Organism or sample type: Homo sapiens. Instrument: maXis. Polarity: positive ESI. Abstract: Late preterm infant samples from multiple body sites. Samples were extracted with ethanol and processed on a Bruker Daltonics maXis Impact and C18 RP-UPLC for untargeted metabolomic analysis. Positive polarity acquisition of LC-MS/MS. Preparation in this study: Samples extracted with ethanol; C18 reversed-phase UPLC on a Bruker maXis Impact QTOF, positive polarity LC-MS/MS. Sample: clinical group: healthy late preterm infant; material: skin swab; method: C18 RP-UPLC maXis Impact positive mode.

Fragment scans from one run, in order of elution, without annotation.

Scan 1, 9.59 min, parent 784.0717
117.0938=85  157.1040=60  175.1346=81  186.1251=71  233.1792=36  235.1668=32  389.2573=69  447.2993=100  505.3424=92  563.3752=67  621.4263=73  679.4669=93  725.8340=32  737.5097=67

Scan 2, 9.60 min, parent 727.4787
117.0909=3  704.4716=7  704.9791=4  725.4359=4  725.5043=16  725.8352=18  727.4791=100

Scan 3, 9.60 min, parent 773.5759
115.0770=34  117.0925=64  157.1053=33  175.1349=49  186.1257=30  233.1770=41  331.2117=27  389.2557=76  447.2986=100  505.3400=82  563.3805=76  621.4259=68  679.4683=67  737.5094=40

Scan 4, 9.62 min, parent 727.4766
117.0940=5  704.4778=4  704.9742=5  724.9865=3  725.4995=14  725.8356=14  727.4787=100

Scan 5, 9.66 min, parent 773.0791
115.0777=15  117.0923=19  175.1339=20  387.2401=12  389.2546=32  445.2814=13  447.2975=39  503.3261=13  505.3410=31  563.3849=24  621.4255=21  679.4633=20  737.5108=17  771.5244=100

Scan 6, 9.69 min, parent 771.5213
115.0769=11  117.0918=15  175.1339=7  387.2399=5  389.2501=8  447.3000=11  503.3233=5  505.3390=8  563.3812=10  619.4130=7  621.4244=9  679.4706=9  737.5086=7  771.5225=100

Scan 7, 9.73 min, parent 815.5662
117.0970=1  175.1310=1  215.1503=1  233.1720=1  273.1907=1  337.1059=1  389.2531=2  447.2955=3  505.3409=2  563.3732=1  679.4698=1  737.5098=1  795.5656=1  815.5682=100

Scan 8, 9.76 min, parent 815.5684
117.0915=1  157.1029=1  186.1275=1  233.1784=1  337.1130=1  389.2593=1  447.3020=1  505.3374=1  563.3827=1  621.4308=1  622.4369=1  679.4643=2  737.5054=1  815.5690=100

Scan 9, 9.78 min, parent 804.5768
115.0766=48  117.0916=78  157.1059=36  175.1346=48  233.1768=39  331.2120=33  389.2552=89  447.2964=100  505.3387=76  563.3814=69  621.4237=68  679.4724=62  737.5092=45  795.5510=43

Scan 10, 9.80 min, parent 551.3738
174.0722=8  175.0680=10  203.0944=6  207.0215=4  232.1133=5  249.0656=6  282.2835=5  299.3085=5  307.1070=5  549.3748=5  551.3735=100

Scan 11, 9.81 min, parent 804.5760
115.0772=39  117.0920=89  157.1236=43  175.1341=68  186.1247=53  389.2552=81  447.2961=83  505.3393=100  563.3809=76  621.4239=76  679.4675=75  737.5071=48  795.5528=36  801.0478=46

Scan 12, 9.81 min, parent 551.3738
203.0933=7  249.0617=8  296.2630=5  307.0966=5  551.3738=100

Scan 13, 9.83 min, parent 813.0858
99.0831=45  157.1067=64  175.1348=65  186.1221=58  337.1067=100  338.1166=43  389.2590=69  447.2974=69  505.3351=54  563.3884=93  564.3799=39  621.4197=64  679.4650=76  737.5179=49

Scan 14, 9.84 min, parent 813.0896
117.0940=77  175.1374=74  186.1230=66  337.1082=50  389.2542=58  445.2911=50  447.2935=100  505.3426=85  506.3499=52  563.3832=95  621.4207=62  622.4211=54  679.4653=73  737.5129=78

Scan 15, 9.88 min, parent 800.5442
115.0744=13  117.0918=16  157.1239=11  175.1350=21  186.1258=13  389.2523=22  447.2967=20  505.3390=18  563.3841=15  621.4271=13  679.4691=16  737.5007=12  744.8491=13  800.5424=100

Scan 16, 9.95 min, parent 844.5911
117.0906=1  157.1245=1  215.1483=1  337.1111=2  365.1412=1  389.2555=1  447.2921=1  505.3439=4  506.3484=1  563.3929=2  621.4226=1  679.4699=1  737.5167=1  844.5872=100

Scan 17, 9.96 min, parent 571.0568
174.0754=5  175.0685=3  204.0921=2  233.1183=4  307.1055=3  309.1045=3  571.0556=100

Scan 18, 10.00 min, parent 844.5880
115.0751=1  157.1069=1  175.1317=2  186.1243=2  331.2192=1  389.2487=1  447.2973=1  505.3446=1  563.3818=2  621.4252=2  679.4677=1  737.5048=2  795.5545=1  844.5871=100

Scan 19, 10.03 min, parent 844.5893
117.0908=1  186.1235=1  233.1714=1  337.1084=2  389.2542=1  447.2956=2  505.3383=1  563.3787=2  621.4257=1  622.4245=1  679.4739=2  737.5047=2  795.5582=1  844.5877=100

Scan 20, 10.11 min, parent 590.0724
174.0784=6  203.0969=6  590.0721=100

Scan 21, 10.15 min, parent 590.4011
249.0643=3  387.2453=2  467.3143=2  590.4033=100

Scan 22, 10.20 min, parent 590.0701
155.0769=1  174.0729=3  175.1325=1  203.0966=2  209.0330=2  232.1144=2  233.1146=1  261.1375=2  307.1019=2  389.2531=2  405.1818=1  409.2690=1  563.3782=1  590.0688=100

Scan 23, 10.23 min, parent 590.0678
117.0915=1  174.0712=2  175.0677=1  203.0968=3  204.0930=1  233.1124=1  249.0630=2  251.0567=1  365.1485=1  423.2025=1  447.2945=2  505.3328=1  563.3912=1  590.0684=100

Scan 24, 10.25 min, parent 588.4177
117.0916=31  155.0819=47  174.0720=96  186.1254=38  203.0945=96  232.1150=40  261.1320=47  351.2274=44  409.7693=31  447.2958=48  505.3388=38  539.2775=31  558.0186=100  563.3832=36

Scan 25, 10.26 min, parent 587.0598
155.0865=25  157.1214=24  174.0730=74  175.0724=24  203.0956=100  232.1153=52  233.1124=40  249.0629=32  290.1506=42  351.2213=25  365.1516=35  389.2568=50  447.2999=51  558.0211=74

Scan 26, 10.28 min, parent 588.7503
87.0487=26  117.0920=66  174.0712=51  203.0944=43  249.0602=51  261.1371=84  365.1486=41  558.0220=100  586.0540=37

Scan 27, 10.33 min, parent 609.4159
115.0741=2  117.0880=2  175.0689=2  203.0942=2  232.1190=2  261.1323=2  291.1556=2  447.3086=2  505.3387=4  525.8584=2  609.4146=100

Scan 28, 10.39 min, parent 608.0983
115.0758=35  117.0908=47  155.0781=48  174.0724=100  175.0757=36  203.0930=63  232.1164=49  249.0648=34  261.1362=51  313.1988=35  389.2575=67  447.2971=35  467.3116=34  505.3431=34

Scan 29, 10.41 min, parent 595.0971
87.0456=29  99.0814=34  108.0872=100  115.0761=28  117.0925=51  137.1075=40  157.1218=50  166.1297=25  175.1346=61  233.1752=34  389.2569=57  447.2980=63  505.3360=45  563.3801=36

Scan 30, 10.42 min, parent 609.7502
155.0807=1  174.0738=2  175.1346=1  203.0944=1  232.1136=1  380.2483=1  389.2544=1  438.2896=1  447.2995=2  496.3333=1  496.8512=1  505.3399=1  506.3393=1  609.7509=100

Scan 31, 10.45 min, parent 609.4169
117.0925=1  174.0725=1  175.0714=1  203.0944=2  204.0935=1  232.1174=1  249.0659=2  261.1362=1  389.2512=2  447.2994=2  467.3066=1  496.3336=1  563.3856=1  609.4163=100

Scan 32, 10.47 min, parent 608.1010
117.0941=28  154.0587=30  155.0781=34  174.0728=65  175.1342=28  203.0962=60  232.1169=100  233.1138=35  261.1357=31  389.2551=26  447.2912=49  467.3218=42  505.3409=36  563.3826=28

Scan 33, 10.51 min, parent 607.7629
117.0922=70  157.1072=45  174.0746=100  175.1336=36  203.0913=50  232.1146=35  324.2904=27  365.1446=30  371.2379=27  438.2942=33  447.2883=50  467.3042=38  496.3340=30  505.3368=76

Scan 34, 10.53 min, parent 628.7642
117.0898=3  447.2991=5  467.8062=4  525.3555=4  628.7637=100

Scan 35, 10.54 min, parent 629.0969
115.0779=3  117.0916=2  232.1170=3  233.1726=2  234.1143=2  389.2563=3  447.2968=2  563.3961=2  621.4175=4  627.4111=2  629.0970=100

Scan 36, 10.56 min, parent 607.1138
87.0457=65  99.0810=22  115.0764=45  117.0942=100  157.1213=36  175.1321=36  232.1148=23  261.1144=25  447.2977=19  563.3884=19  605.4330=21

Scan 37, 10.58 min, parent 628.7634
117.0925=2  175.1320=2  186.1253=2  203.0885=2  232.1145=1  380.2495=1  389.2523=1  409.2675=2  438.2910=1  447.2930=3  505.3367=1  563.3732=1  621.4238=2  628.7636=100

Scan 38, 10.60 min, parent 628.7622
115.0777=1  174.0739=1  203.0927=1  232.1150=1  380.2457=2  389.2531=1  409.2689=2  438.2878=1  447.2952=3  467.3098=2  505.3365=3  563.3838=2  621.4174=2  628.7631=100

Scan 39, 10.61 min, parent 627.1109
117.0917=9  155.0798=9  203.0949=12  351.2271=7  389.2541=8  409.2637=7  438.2881=11  447.2907=18  467.3147=7  525.3544=7  563.3796=12  621.4265=11  624.0399=100  625.0421=10

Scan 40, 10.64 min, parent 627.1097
117.0895=9  155.0788=9  174.0716=9  232.1167=15  389.2523=18  438.2911=10  467.3123=9  505.3379=9  542.0128=8  563.3828=11  621.4224=9  623.0373=8  624.0372=100  625.0430=10

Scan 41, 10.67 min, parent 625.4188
413.9782=2  415.9732=2  475.9970=2  477.9929=5  540.0098=11  558.0200=4  622.0326=100  623.0360=26

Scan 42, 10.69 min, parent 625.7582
331.9555=3  393.9732=4  409.2707=3  415.9739=3  447.2966=4  475.9959=5  477.9922=6  478.9972=3  540.0113=15  541.0138=8  558.0187=6  622.0311=89  623.0357=100  624.0357=17

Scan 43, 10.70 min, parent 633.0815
175.0697=4  268.8735=5  270.8687=5  286.8831=8  288.8814=8  307.1130=4  539.2803=4  563.3782=5  621.4134=6  629.1015=14  629.4306=100  629.7676=97  630.1006=58  630.4403=17

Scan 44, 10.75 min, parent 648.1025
175.1304=3  337.1068=58  338.1109=11  389.2587=3  563.3704=3  648.1076=100

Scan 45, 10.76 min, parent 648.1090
175.0739=3  337.0594=3  337.1054=51  338.1105=7  389.2610=3  409.2701=4  409.7715=3  447.2924=3  525.3538=3  525.8575=5  621.4275=4  648.1091=100

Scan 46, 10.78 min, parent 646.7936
117.0929=13  174.0732=13  175.1336=10  186.1268=14  203.0950=13  249.0666=10  261.1410=13  337.1057=100  380.2495=13  467.3158=11  496.8302=10  505.3421=21  525.8564=11  621.4117=10

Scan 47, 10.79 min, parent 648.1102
115.0760=1  117.0906=2  233.1744=1  331.2138=2  337.1064=18  338.1090=2  389.2590=3  409.2639=3  438.7976=2  467.3137=2  505.3365=3  563.3785=2  621.4296=2  648.1093=100

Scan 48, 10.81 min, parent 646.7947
232.1171=15  313.1978=15  337.1056=100  389.2499=18  409.2708=24  409.7705=14  438.2882=16  447.2981=29  467.3127=23  496.3293=20  505.3337=19  525.3528=17  563.3774=24  621.4249=15

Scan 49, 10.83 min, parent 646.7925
117.0925=33  157.1072=22  175.1326=23  337.1080=100  409.2709=30  409.7684=20  438.2959=22  447.2963=39  487.3221=20  496.3285=21  505.3401=27  563.3751=27  621.4235=47  622.4265=27

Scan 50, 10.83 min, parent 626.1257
117.0905=3  477.9908=2  540.0114=3  541.0118=9  559.0249=3  622.0333=9  623.0354=100  623.3797=3  624.0355=18

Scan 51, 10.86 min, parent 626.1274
117.0914=3  175.1343=3  477.9911=2  478.9933=4  540.0072=2  541.0117=8  559.0219=3  622.0317=11  623.0359=100  623.3925=2  624.0385=19

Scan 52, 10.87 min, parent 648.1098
117.0917=2  174.0721=2  175.1342=2  337.1074=8  380.2471=2  389.2536=4  409.2667=3  438.2872=2  447.2951=3  467.3105=2  505.3385=2  563.3802=2  621.4238=2  648.1091=100

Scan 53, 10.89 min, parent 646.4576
174.0718=45  175.1326=46  232.1129=46  337.1055=53  380.2480=54  389.2527=78  409.2669=78  438.2899=65  447.2923=100  496.3304=41  496.8347=40  505.3385=56  563.3824=44  621.4184=58

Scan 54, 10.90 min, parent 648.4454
117.0921=2  337.1054=7  380.2502=2  389.2527=2  409.2669=2  438.2936=2  438.7940=2  447.2956=3  467.3112=3  496.3325=2  505.3375=2  563.3784=3  621.4235=3  648.4444=100

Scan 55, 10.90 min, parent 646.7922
186.1256=50  203.0935=51  232.1146=44  337.1040=100  380.2458=48  389.2536=79  409.2687=82  409.7714=46  438.2907=82  447.2959=96  467.3114=51  505.3337=68  563.3809=45  621.4229=79

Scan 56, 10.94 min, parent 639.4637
117.0925=38  175.1339=30  380.2479=54  389.2530=72  409.2692=100  438.2886=86  438.7913=33  447.2947=87  467.3122=43  467.8160=31  496.3364=55  505.3372=60  525.3481=33  563.3799=32

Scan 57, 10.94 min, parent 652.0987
337.1067=24  338.1108=4  648.1125=8  648.4433=85  648.7781=100  649.1143=56  649.4457=16  649.7818=6

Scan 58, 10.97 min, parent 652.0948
337.1067=28  338.1102=6  621.4175=2  648.1088=5  648.4434=74  648.7788=100  649.1151=55  649.4484=21  649.7829=8

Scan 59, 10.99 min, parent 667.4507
261.1350=7  447.2934=6  467.3048=6  558.0102=5  667.4539=100

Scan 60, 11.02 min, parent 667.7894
175.0749=3  203.0946=4  232.1149=3  331.2133=3  371.2438=4  380.2515=3  389.2516=3  409.2683=4  447.2938=6  467.8167=2  505.3417=4  563.3772=3  621.4168=4  667.7919=100

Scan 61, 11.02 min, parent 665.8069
209.0357=62  232.1164=63  233.1150=52  365.1436=56  380.2332=49  409.2706=80  409.7673=57  438.2908=80  438.7966=67  447.2918=100  467.8141=54  496.3314=76  497.3354=62  621.4102=84

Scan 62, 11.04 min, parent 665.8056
115.0736=48  117.0910=52  389.2550=57  409.2700=57  409.7747=52  438.2931=73  438.7898=41  447.2965=100  467.3090=59  496.3320=41  505.3311=61  525.3503=48  563.3809=53  621.4279=46

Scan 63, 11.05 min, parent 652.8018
87.0451=5  108.0882=12  115.0757=7  117.0892=7  157.1239=8  166.1297=5  175.1319=6  233.1773=5  337.1068=100  338.1104=12  447.2936=4  649.1113=20  649.4435=16  649.7822=6

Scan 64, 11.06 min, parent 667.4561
117.0917=3  157.1039=2  371.2435=2  380.2461=2  389.2498=3  409.2705=6  438.2906=3  447.2967=4  467.3121=4  496.3340=3  505.3378=5  563.3832=3  621.4136=3  667.4565=100

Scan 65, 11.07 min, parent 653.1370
87.0441=5  99.0819=4  108.0873=14  115.0766=7  117.0921=13  157.1236=8  175.1364=6  233.1757=7  337.1061=100  338.1096=23  447.2948=9  563.3818=5  621.4214=6  649.4427=4

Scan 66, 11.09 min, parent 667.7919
117.0916=2  380.2473=3  389.2519=2  409.2708=3  438.2848=4  447.2957=3  467.3114=4  467.8160=2  496.3306=3  505.3361=3  525.3513=3  563.3851=3  621.4249=3  667.7911=100

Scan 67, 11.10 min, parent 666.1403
351.2221=48  380.2478=79  389.2548=65  409.2739=58  438.2921=79  438.7896=57  447.2939=100  467.3096=49  496.3311=61  496.8354=51  505.3368=58  554.3787=42  563.3812=78  621.4202=91

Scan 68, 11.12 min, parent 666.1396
117.0904=59  186.1269=49  351.2245=48  380.2466=80  389.2527=83  409.2717=76  438.2876=67  447.2952=100  467.3114=67  467.8192=41  496.3335=55  505.3360=99  563.3785=75  621.4221=89

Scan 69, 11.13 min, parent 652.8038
87.0453=15  108.0864=33  117.0910=15  137.1080=25  157.1227=21  166.1290=14  175.1338=18  233.1759=20  337.1075=100  338.1081=13  389.2622=12  505.3352=12  563.3835=17  621.4185=14

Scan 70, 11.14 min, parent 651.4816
108.0867=44  117.0933=19  137.1058=19  166.1280=19  175.1318=18  337.1064=100  338.1068=27  389.2528=15  447.2950=21  505.3370=14  563.3806=14  648.1061=34  648.4419=46  648.7788=35

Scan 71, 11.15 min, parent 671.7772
174.0719=3  249.0693=2  286.8836=3  288.8812=2  307.0994=2  563.3812=2  621.4288=2  667.4546=3  667.7925=14  668.1266=100  668.4609=77  668.7957=38  669.1324=12  669.4491=6

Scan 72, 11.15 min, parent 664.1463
117.0919=48  371.2427=44  380.2471=72  389.2531=75  409.2703=97  409.7730=47  438.2901=100  438.7904=58  447.2946=82  467.3099=86  496.8329=42  505.3378=52  563.3796=42  621.4225=60

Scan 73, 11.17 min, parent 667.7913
117.0923=2  380.2462=3  389.2511=3  409.2671=4  438.2909=4  438.7933=2  447.2944=4  467.3100=3  467.8137=2  496.3334=3  505.3380=3  563.3770=3  621.4199=4  667.7911=100

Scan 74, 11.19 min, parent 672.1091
174.0740=5  175.0708=5  203.0953=5  286.8839=12  365.1490=6  447.2904=4  505.3454=5  621.4203=10  667.7938=6  668.1274=18  668.4624=100  668.7958=74  669.1315=22  669.4392=5

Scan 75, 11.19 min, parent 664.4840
117.0914=69  380.2448=58  389.2538=82  409.2705=77  438.2904=88  438.7918=58  447.2950=100  467.3091=65  496.3339=86  496.8360=49  505.3392=49  525.3527=45  563.3758=82  621.4197=67

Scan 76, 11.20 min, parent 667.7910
117.0908=2  186.1252=2  351.2260=2  380.2496=2  389.2529=3  409.2666=3  438.2897=4  447.2961=3  467.3086=3  496.3308=2  505.3368=4  563.3784=2  621.4211=3  667.7906=100

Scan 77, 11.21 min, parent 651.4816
87.0456=11  108.0859=29  117.0917=21  137.1100=12  157.1216=18  175.1347=16  233.1759=16  337.1062=100  338.1099=21  447.2921=17  505.3378=14  563.3779=11  648.1113=13  648.4391=12

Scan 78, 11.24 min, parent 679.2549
115.0757=5  252.8619=6  288.8793=11  337.1064=48  338.1072=7  365.1376=100  366.1418=20  447.2960=5  496.3358=6  505.3301=7  676.7818=15  677.1206=13  677.4142=16  677.4545=14

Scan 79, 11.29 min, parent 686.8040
174.0717=3  175.1367=4  337.1051=5  380.2507=4  409.2684=7  438.2940=8  447.2984=4  467.8189=4  496.3332=5  505.3441=5  621.4217=7  679.4658=4  680.4642=4  686.8030=100

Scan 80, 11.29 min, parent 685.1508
174.0715=76  175.1316=76  186.1237=66  337.0993=96  371.2398=85  380.2525=80  409.2685=92  438.2875=80  438.7935=79  505.3458=92  525.3541=78  563.3896=80  621.4110=84  679.4656=100

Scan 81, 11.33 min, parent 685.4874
175.1315=75  313.1967=52  351.2284=55  389.2499=53  409.2665=60  438.2852=71  447.2993=43  467.3128=63  505.3413=64  525.3561=67  563.3879=52  621.4130=40  679.4672=100  680.4724=46

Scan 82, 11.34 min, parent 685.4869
117.0937=73  337.1068=66  380.2391=47  380.7498=50  389.2529=59  409.2686=84  438.2837=100  447.2932=58  467.3073=54  467.8141=52  505.3382=87  506.3362=52  563.3842=52  679.4646=73

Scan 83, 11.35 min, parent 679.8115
117.0923=14  337.1064=44  365.1381=100  366.1429=30  389.2525=11  438.2929=18  447.2956=20  496.8333=13  505.3340=19  563.3769=15  676.7920=14  677.1310=13  677.4108=13  677.4512=17

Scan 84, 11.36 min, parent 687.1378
117.0921=4  380.2446=4  389.2529=4  409.2656=5  438.2877=4  447.2963=4  467.3094=5  467.8151=3  496.3322=3  505.3342=4  563.3788=3  621.4247=4  679.4666=5  687.1368=100

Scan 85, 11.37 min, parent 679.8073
337.1054=49  365.1376=100  366.1384=25  380.2483=19  389.2529=19  409.2666=29  438.2894=24  447.2998=20  467.3098=21  496.3329=20  496.8309=15  525.3510=22  621.4195=14  677.1223=19

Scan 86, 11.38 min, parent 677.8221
117.0910=20  337.1047=67  365.1375=100  366.1441=17  380.2404=17  389.2501=15  438.2917=24  438.7918=14  447.2926=28  467.3152=19  467.8107=15  496.3280=26  505.3384=18  525.3497=20

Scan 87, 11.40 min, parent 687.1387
117.0925=4  380.2485=4  389.2539=4  409.2694=5  438.2885=6  447.2949=4  467.3082=3  496.3356=4  505.3370=4  525.3512=3  563.3809=3  621.4163=3  679.4638=3  687.1393=100

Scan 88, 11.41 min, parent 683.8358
380.2480=62  389.2509=72  409.2709=100  409.7739=41  438.2924=90  438.7913=61  447.2937=80  467.3106=88  467.8068=42  496.3335=44  505.3398=57  563.3825=50  621.4246=53  679.4669=90

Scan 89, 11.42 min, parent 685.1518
117.0927=56  380.2453=65  389.2529=69  409.2680=71  409.7708=46  438.2893=92  447.2928=88  467.3110=100  496.3280=66  505.3381=81  525.3535=61  563.3779=71  621.4205=94  679.4608=83

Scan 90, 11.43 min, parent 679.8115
117.0917=22  175.1336=27  337.1070=52  365.1361=100  366.1408=25  380.2481=24  389.2521=35  409.2706=45  438.2888=51  447.2938=43  467.3122=47  496.3311=39  505.3346=23  554.3765=24

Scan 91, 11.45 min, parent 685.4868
175.1324=45  380.2466=73  380.7469=44  389.2539=78  409.2712=100  438.2893=98  447.2956=81  467.3115=83  467.8124=51  496.3350=68  505.3362=66  563.3794=67  621.4180=63  679.4588=73
